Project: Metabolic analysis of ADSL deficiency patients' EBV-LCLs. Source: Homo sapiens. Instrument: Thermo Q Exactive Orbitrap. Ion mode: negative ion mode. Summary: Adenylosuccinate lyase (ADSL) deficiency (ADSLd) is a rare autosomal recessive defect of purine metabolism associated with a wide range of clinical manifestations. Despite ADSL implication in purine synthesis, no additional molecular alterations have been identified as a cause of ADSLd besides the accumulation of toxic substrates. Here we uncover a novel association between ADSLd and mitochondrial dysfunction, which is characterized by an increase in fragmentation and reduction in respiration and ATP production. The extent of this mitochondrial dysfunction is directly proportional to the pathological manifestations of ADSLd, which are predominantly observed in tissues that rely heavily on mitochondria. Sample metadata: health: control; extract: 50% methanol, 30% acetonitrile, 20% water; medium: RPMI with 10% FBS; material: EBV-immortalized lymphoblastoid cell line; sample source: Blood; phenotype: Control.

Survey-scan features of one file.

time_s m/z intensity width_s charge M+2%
1360 121.030 7.9e5 27 - -
1360 98.025 3.9e5 56 - -
1360 73.030 3.8e5 6 - -
1360 219.186 9.1e4 6 - -
1360 219.167 7.9e4 10 - -
1361 80.965 2.6e5 122 - -
1362 90.971 7.2e5 11 - -
1362 78.919 2.6e5 23 - -
1363 144.975 7.0e5 11 - -
1363 219.186 8.9e4 8 - -
1368 121.030 8.0e5 13 - -
1368 80.917 2.9e5 43 - -
1370 219.186 9.1e4 15 - -
1375 96.970 6.2e5 10 - -
1375 107.934 4.1e5 102 - -
1376 84.009 8.4e5 9 - -
1376 73.030 4.2e5 19 - -
1376 95.980 2.8e5 27 - -
1376 125.900 1.9e5 25 - -
1379 114.936 9.3e4 15 - -
1381 144.975 7.3e5 10 - -
1384 98.025 4.3e5 8 - -
1384 73.030 4.1e5 9 - -
1384 219.186 9.4e4 13 - -
1385 144.975 6.6e5 11 - -
1385 114.936 9.9e4 22 - -
1388 114.056 3.9e5 57 1 -
1389 125.900 1.9e5 12 - -
1390 121.030 8.1e5 17 - -
1390 102.056 6.8e5 78 - -
1394 80.917 2.7e5 14 - -
1394 78.919 2.3e5 19 - -
1395 121.030 8.3e5 15 - -
1395 90.971 6.1e5 13 - -
1396 219.164 9.5e4 52 - -
1398 144.975 6.5e5 6 - -
1398 96.970 5.4e5 5 - -
1398 73.030 4.0e5 5 - -
1400 125.900 1.8e5 11 - -
1400 94.993 1.3e5 10 - -
1402 98.025 3.8e5 15 - -
1402 80.965 2.6e5 20 - -
1403 96.970 5.4e5 36 - -
1404 90.971 5.8e5 10 - -
1404 219.186 9.2e4 22 - -
1404 219.167 8.4e4 23 - -
1407 73.030 4.0e5 8 - -
1408 105.936 8.4e5 20 - -
1408 144.975 6.4e5 9 - -
1408 125.900 1.8e5 10 - -
1409 98.025 3.7e5 10 - -
1409 80.917 2.8e5 25 - -
1410 121.030 8.1e5 67 - -
1412 114.056 3.6e5 24 - -
1416 98.025 3.7e5 17 - -
1416 94.993 1.3e5 17 - -
1416 142.051 1.3e5 19 - -
1417 125.900 1.7e5 8 - -
1418 95.980 2.8e5 50 - -
1421 219.186 1.0e5 14 - -
1422 73.030 4.4e5 15 - -
1423 105.936 8.3e5 10 - -
1423 144.975 6.4e5 17 - -
1423 90.971 5.4e5 18 - -
1423 125.900 1.9e5 5 - -
1427 195.906 1.5e5 5 - -
1427 272.883 1.1e5 6 - -
1427 117.929 7.6e4 5 - -
1430 105.936 7.8e5 5 - -
1431 144.975 6.5e5 13 - -
1431 125.900 1.9e5 50 - -
1433 98.025 3.7e5 5 - -
1433 114.936 9.1e4 18 - -
1436 142.051 1.2e5 24 - -
1440 105.936 7.5e5 10 - -
1440 73.030 4.3e5 33 - -
1440 98.025 4.0e5 6 - -
1440 219.185 9.9e4 17 - -
1442 144.975 6.2e5 17 - -
1442 90.971 4.9e5 13 - -
1445 105.936 7.9e5 15 - -
1445 102.056 6.0e5 9 - -
1454 98.025 3.9e5 14 - -
1455 219.167 8.7e4 45 - -
1459 105.936 7.1e5 19 - -
1459 102.056 6.1e5 51 - -
1459 144.975 5.8e5 9 - -
1459 90.971 4.5e5 11 - -
1460 219.186 1.0e5 25 - -
1460 114.936 7.7e4 14 - -
1464 195.906 1.8e5 5 - -
1464 117.929 1.7e5 6 - -
1464 143.916 1.3e5 5 - -
1464 272.884 1.2e5 6 - -
1468 98.025 4.1e5 23 1 -
1470 144.975 6.4e5 15 - -
1470 76.970 2.0e5 53 - -
1472 105.936 7.2e5 5 - -
1472 107.934 3.4e5 15 - -
1475 219.186 8.6e4 6 - -
1477 125.900 1.9e5 15 - -
1478 143.916 2.6e5 5 - -
1478 195.906 2.1e5 5 - -
1478 117.929 1.9e5 5 - -
1478 272.883 1.1e5 8 - -
1478 114.936 9.0e4 24 - -
1489 114.936 8.4e4 9 - -
1492 219.164 1.0e5 89 - -
1493 121.030 8.1e5 20 - -
